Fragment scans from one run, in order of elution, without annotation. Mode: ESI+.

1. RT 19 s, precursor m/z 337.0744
60.0562:30 62.0587:6 64.9779:47 80.9481:8 90.9769:64 129.8920:6 132.9873:32 135.0032:77 200.9532:7 203.0660:13 225.8502:6 262.0298:7 337.0751:100

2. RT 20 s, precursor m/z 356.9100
90.9768:100 220.9350:61 288.9217:27

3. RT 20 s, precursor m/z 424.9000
90.9768:100 220.9350:72 221.9382:4 288.9216:46 289.9258:4

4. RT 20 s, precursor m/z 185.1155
61.0109:8 79.0213:16 84.9599:100 93.0368:21 95.0160:11 102.9704:22 114.9565:11 115.9642:8 116.9520:6 116.9721:11 117.9798:17 119.9754:9 120.9809:10 126.0551:9 132.9669:11 143.9969:21 145.1044:9 161.9697:8 162.0076:24 163.1151:41 168.1022:13 185.1150:10

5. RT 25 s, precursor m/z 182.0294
72.9375:8 90.9479:5 95.0492:3 113.9639:70 116.9663:10 123.0442:5 130.9821:14 131.9743:29 141.9588:15 144.9976:9 156.9978:7 158.0175:3 159.0134:100 159.9694:20 160.0139:11 161.0097:4

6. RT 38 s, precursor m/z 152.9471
65.0390:4 72.9375:5 88.0043:4 88.0234:4 89.0020:5 93.0700:3 95.0490:3 97.0095:3 107.0493:5 107.0855:4 109.0651:3 111.0442:21 113.9638:9 116.9663:14 125.0599:17 128.9866:5 129.9862:8 130.9820:100 131.9742:5

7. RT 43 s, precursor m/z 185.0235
61.0109:7 79.0213:15 84.9599:100 93.0368:17 95.0161:10 102.9704:22 114.9564:12 115.9643:7 116.9721:9 117.9799:18 120.9810:11 125.9863:6 126.0916:6 132.9670:9 133.9648:9 143.9970:23 145.1044:8 161.9701:6 162.0076:32 162.9677:8 163.1151:38 163.9404:9

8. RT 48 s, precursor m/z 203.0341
55.9349:9 84.9599:100 102.9704:18 116.0021:8 120.9806:9 123.0806:8 126.0553:15 128.9509:23 133.9748:26 134.0124:8 138.0552:11 139.9822:22 143.9969:29 146.9614:15 161.0961:11 162.0076:97 163.0022:19 163.9406:24 176.9724:15 180.0180:9 180.9782:8 181.9506:18

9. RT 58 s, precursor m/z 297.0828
71.0306:10 79.9035:11 84.9598:26 87.0441:13 91.0576:14 102.0315:11 139.8381:12 200.9184:52 218.9294:14 228.9136:66 232.9280:47 246.9230:17 252.9129:21 255.9112:14 256.9095:100 270.9233:16 273.9206:23 274.9173:56 275.8787:16 281.0522:24 283.0306:70 284.0325:21

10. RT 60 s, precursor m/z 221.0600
57.0703:2 84.9598:1 90.9767:10 108.0681:3 161.0961:3 162.0073:2 165.0551:2 185.0824:13 186.0902:42 187.0941:5 204.9281:3 221.0591:100

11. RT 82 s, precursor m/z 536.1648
73.0472:6 91.0576:26 149.0450:13 167.0557:43 223.0651:4 225.0424:6 239.0947:6 281.0506:14 299.0609:100 300.0635:23 301.0588:16 344.9763:6 359.0288:7 415.0369:4

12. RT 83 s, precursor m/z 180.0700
84.9600:9 93.0702:3 105.0337:100 106.0370:8 107.0857:3 111.9685:13 112.9670:5 116.0021:3 116.9663:4 121.1018:4 129.9795:6 139.9819:20 157.9736:4 157.9930:27 158.9750:5 162.0073:6 163.0756:3

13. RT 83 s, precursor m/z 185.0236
55.9350:11 61.0109:10 79.0213:20 84.9600:100 93.0368:22 95.0160:11 102.9705:23 114.9565:13 115.9643:9 116.9723:13 117.9800:19 120.9811:10 123.9455:11 128.9510:9 132.9670:9 143.9970:24 145.1044:11 161.9698:9 162.0077:28 163.1152:51 163.9406:19 181.9509:11

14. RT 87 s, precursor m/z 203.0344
84.9599:100 102.9705:20 116.0021:6 123.9453:12 126.0551:15 128.9507:27 133.9749:19 134.0129:6 138.0553:18 139.9822:63 143.9970:28 144.0659:11 146.9614:21 161.0962:16 162.0077:100 163.0016:26 163.9405:32 176.1073:26 176.9723:11 180.0183:10 181.9516:28 187.0967:10

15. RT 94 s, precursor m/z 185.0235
55.9350:9 61.0110:6 79.0213:17 84.9599:100 93.0368:17 95.0160:10 102.9704:23 114.9564:9 116.9721:10 117.9799:15 120.9810:12 123.9454:8 126.0913:6 128.9509:7 132.9670:8 134.0125:6 143.9970:21 145.1047:8 162.0076:28 163.1151:36 163.9405:12 181.9512:9

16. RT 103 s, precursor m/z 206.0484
84.9599:100 102.9704:19 120.9812:11 125.9865:22 141.9784:9 143.9970:63 162.0076:7 184.9694:18 206.0482:85

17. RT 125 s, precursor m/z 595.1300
73.0471:5 91.0575:18 237.1107:5 299.0616:5 317.0466:100 318.0492:15 319.0441:12 335.0494:6 355.0709:7 356.0694:5 357.0680:6 485.3062:11 486.3043:6

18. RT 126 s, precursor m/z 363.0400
84.9599:5 149.0234:3 208.0394:22 226.0503:12 228.0661:5 256.0979:3 274.1059:5 317.0409:4 318.0963:16 323.0556:8 335.0489:21 336.1068:5 353.0591:100 354.0607:18 363.0436:54

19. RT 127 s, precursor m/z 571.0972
146.0689:4 293.0134:17 301.0725:100 302.0751:16 303.0686:3

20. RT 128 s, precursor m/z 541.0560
92.0494:7 108.0444:15 116.0277:4 156.0114:100 157.0150:6 158.0069:3 271.0315:61 272.0338:8 273.0272:5

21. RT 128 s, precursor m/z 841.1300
293.0133:37 294.0159:5 301.0724:100 302.0752:15

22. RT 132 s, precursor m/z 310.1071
108.0443:4 116.0277:1 156.0113:10 210.0555:3 214.1214:3 238.0867:24 239.0892:5 271.0310:10 282.0757:33 283.0786:9 286.9204:2 288.9279:2 293.0121:8 310.1067:100

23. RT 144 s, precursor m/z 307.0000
307.0023:100

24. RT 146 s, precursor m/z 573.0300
92.0495:6 108.0445:21 109.0479:4 156.0115:100 157.0152:16 158.0069:19 285.0204:10 286.0233:7 287.0174:47 288.0201:11 289.0139:6

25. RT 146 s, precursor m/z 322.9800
68.0498:4 72.9844:12 92.0497:10 93.0576:12 106.0523:14 108.0444:32 130.0169:16 156.0115:65 285.0207:43 303.9928:22 307.0022:100 312.9987:45 322.9776:3

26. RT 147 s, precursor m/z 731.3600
52.0166:4 63.0713:4 88.9332:5 108.0446:26 156.0116:100 233.8436:5 285.0197:58 287.0158:6 358.9882:18 535.2806:6

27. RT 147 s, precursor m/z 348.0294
307.0021:100 308.0049:15 308.9991:38

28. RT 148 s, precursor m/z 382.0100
100.1119:23 156.0111:3 206.1176:26 340.9792:6 358.9892:100 359.9902:11 360.9857:30 377.0006:21 378.9982:13

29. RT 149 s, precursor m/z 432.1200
59.9408:3 89.0597:7 152.1073:5 156.0107:3 180.2251:3 253.1329:4 254.1410:7 286.1311:17 379.2012:3 390.9588:4 432.1154:100

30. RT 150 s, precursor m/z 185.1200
55.9349:7 79.0212:11 84.9599:100 93.0368:12 95.0160:7 102.9703:25 114.9564:6 115.9642:5 116.9721:6 117.9797:10 120.9809:11 123.9455:8 126.0913:6 132.9666:5 134.0124:5 143.9969:23 145.1046:6 146.9613:5 162.0076:29 163.1150:26 163.9403:11 181.9511:7

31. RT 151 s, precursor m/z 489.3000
69.0340:6 86.9823:7 127.0513:7 151.1396:6 235.1301:7 452.9589:8 489.3051:100

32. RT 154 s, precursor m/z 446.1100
91.0575:31 95.9704:7 148.1378:6 149.0448:7 158.1099:6 167.0560:7 200.0518:7 269.7093:8 286.1321:25 359.0260:7 360.0263:8 392.7365:7 392.8529:10 399.0623:8 446.1053:100

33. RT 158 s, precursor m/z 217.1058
95.0494:5 111.0444:13 128.9508:18 141.0007:5 146.9610:7 155.0705:23 164.0833:6 172.9531:40 173.0813:13 176.9332:5 176.9721:48 177.0908:28 181.1211:4 190.9650:8 194.9435:100 194.9822:18 195.9436:13 199.9964:6 200.9256:5 201.1131:4 212.9543:5 217.1052:89

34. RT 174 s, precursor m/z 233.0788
57.0705:2 84.9599:3 88.0216:3 99.0441:2 170.9587:8 176.9390:2 179.1066:3 186.1853:11 193.1313:4 193.9313:2 217.1071:11 233.0785:100

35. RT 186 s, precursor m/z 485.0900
92.0495:5 108.0444:16 156.0115:26 156.0769:39 218.0229:5 245.1036:7 311.0803:100 312.0831:17 313.0764:5 367.0387:18 385.0493:26 386.0525:4

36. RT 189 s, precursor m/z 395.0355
349.0283:7 355.0450:20 367.0388:66 368.0405:13 370.0255:8 385.0492:100 386.0529:18 387.0468:5 395.0323:4

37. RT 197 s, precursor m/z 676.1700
72.0813:4 86.0967:8 122.9806:5 194.8914:5 291.2452:5 333.0621:60 334.0676:10 351.0801:5 366.0952:100 367.0980:21 411.1352:6 473.2807:6 550.9655:6

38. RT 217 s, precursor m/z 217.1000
69.0705:4 80.9479:4 111.0443:4 128.9501:5 141.0003:5 146.9604:7 154.9417:16 155.0702:6 172.9530:55 176.9725:29 190.9506:5 190.9645:6 194.9436:29 194.9828:9 199.9971:5 203.0854:49 204.0904:4 217.1036:100

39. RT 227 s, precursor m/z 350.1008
52.9083:1 90.9768:3 157.0909:1 205.9892:1 316.9352:1 334.1056:5 350.1004:100

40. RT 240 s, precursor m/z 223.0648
101.9503:29 113.9638:82 119.0491:9 119.9606:7 131.9744:30 137.9718:7 141.9586:70 149.0241:14 155.9749:57 156.9826:23 159.9695:100 160.9877:31 174.9933:15 176.9809:74 177.9567:41 178.9982:7 181.9857:6 194.9915:9 199.9970:100 200.9726:61 200.9982:7 223.0640:28

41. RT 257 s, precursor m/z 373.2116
74.0968:100 75.1001:4 268.0970:93 269.0999:20 286.1074:50 287.1104:9 300.1224:15

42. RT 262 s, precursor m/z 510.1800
148.0809:7 193.8144:7 201.9256:7 291.1490:14 292.1570:97 293.1606:35 323.1402:37 324.1452:9 434.0397:8 510.1803:100

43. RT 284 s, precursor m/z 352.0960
230.1400:8 268.0968:25 286.1063:7 305.0803:14 314.0858:15 316.0853:9 319.0963:31 328.1018:24 333.1118:100 334.0981:4 336.1201:6 342.1176:61 352.0929:39

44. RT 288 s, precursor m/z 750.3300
336.1204:100 337.1240:21 437.1940:10

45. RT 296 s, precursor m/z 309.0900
57.0704:3 59.0496:11 108.0442:4 123.0242:100 124.0276:4 156.0115:16 156.0769:13 212.2374:20 213.0546:5 238.0861:10 282.0752:9 309.0919:42

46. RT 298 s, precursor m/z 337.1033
299.0616:2 308.0883:2 309.0909:1 337.1012:100

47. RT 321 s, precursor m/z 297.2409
57.0704:34 67.0546:28 69.0702:43 71.0859:21 81.0701:63 83.0857:47 93.0698:17 95.0493:35 95.0856:81 97.1012:33 107.0857:14 109.1013:54 111.1169:18 121.1012:27 123.1171:29 135.1168:24 137.1325:16 149.1324:16 221.1904:16 263.2369:19 279.2318:41 297.2396:100

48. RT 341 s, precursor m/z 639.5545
59.0497:20 69.0703:4 83.0857:3 117.0909:5 153.0035:14 155.0192:17 171.0141:100 172.0139:11 173.0115:4 283.2637:3 407.3015:12 408.3022:5 639.5562:6

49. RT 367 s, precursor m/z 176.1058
68.0499:5 82.0528:45 83.0606:4 88.0217:11 93.0450:6 94.0528:12 95.0605:21 107.9669:10 108.0682:9 120.0557:5 134.0714:44 135.0792:100 136.0870:9 153.0899:6 161.0827:7 176.1060:83

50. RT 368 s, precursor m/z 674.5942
59.0497:4 69.0704:4 87.0442:5 97.1014:3 153.0035:11 155.0191:12 171.0141:100 172.0141:11 173.0112:3 405.2857:4 407.3010:23 408.3035:7 639.5557:12 640.5581:8

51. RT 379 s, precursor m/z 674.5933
59.0496:3 69.0702:3 87.0442:4 153.0036:10 155.0192:12 171.0141:100 172.0138:10 173.0097:4 405.2874:4 407.3010:21 408.3035:7 639.5545:12 640.5596:7

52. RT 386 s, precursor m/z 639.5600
59.0497:3 101.0712:4 153.0033:12 155.0191:17 171.0141:100 172.0137:9 173.0112:4 407.3010:12 408.3004:4 639.5574:6

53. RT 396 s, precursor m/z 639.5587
59.0497:3 69.0703:4 83.0858:3 153.0038:10 155.0192:18 171.0141:100 172.0137:12 173.0107:4 407.3008:16 408.3026:4 639.5587:6

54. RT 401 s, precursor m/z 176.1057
54.0344:4 68.0499:5 82.0527:38 83.0606:4 88.0218:9 90.9766:4 93.0449:7 94.0525:15 95.0605:24 107.9669:10 108.0684:6 120.0557:4 122.0714:4 134.0713:44 135.0792:100 136.0874:12 153.0897:7 161.0825:9 176.1058:76

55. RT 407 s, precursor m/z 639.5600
101.0711:4 153.0033:11 155.0191:14 171.0141:100 172.0137:10 173.0099:3 407.3007:15 408.3022:4 639.5599:5

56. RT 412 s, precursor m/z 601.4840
64.9779:3 73.0289:4 89.0599:5 133.0859:4 197.0124:10 198.9914:5 213.0075:24 214.9858:42 215.9870:4 229.0016:100 230.0015:14 232.9956:21 242.2837:3 247.0113:26 248.0116:3 248.9912:9 281.1041:4 283.0847:4 447.3453:3 507.0014:3 601.4807:37

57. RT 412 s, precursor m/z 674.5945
59.0496:3 69.0704:3 83.0857:3 87.0441:4 153.0035:13 155.0192:14 171.0141:100 172.0138:11 173.0097:3 405.2855:4 407.3009:20 408.3030:7 639.5561:14 640.5598:9

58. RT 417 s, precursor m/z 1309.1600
70.9836:6 362.7077:6 657.3629:6 665.5693:100 666.5748:85 667.5733:23

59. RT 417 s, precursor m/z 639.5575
59.0497:3 83.0861:4 101.0711:5 153.0036:13 155.0193:16 171.0141:100 172.0139:10 173.0097:4 407.3013:13 408.3019:4 639.5530:5

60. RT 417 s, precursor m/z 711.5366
64.9779:3 67.0545:3 188.0297:12 211.0205:3 215.0517:4 455.2986:100 456.2996:33 457.2959:5 469.3133:4 484.3402:4 485.3065:5 497.3458:4 527.3091:5 692.5961:4 711.5352:5

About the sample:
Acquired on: Q Exactive
Preparation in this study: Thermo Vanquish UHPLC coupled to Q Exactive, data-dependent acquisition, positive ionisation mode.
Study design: Data set from a Q Exactive LC-MS/MS study of a cyclic peptide natural product, 94NPD2, which is similar to veraguamides. The runs include the sample, related fraction, blanks and a standard mix; no comparison between biological conditions is designed.
Run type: standard
Material: standard mix
Method: Q Exactive, Vanquish, DDA, positive mode
Study: cyclic peptide 94NPD2 - positive mode
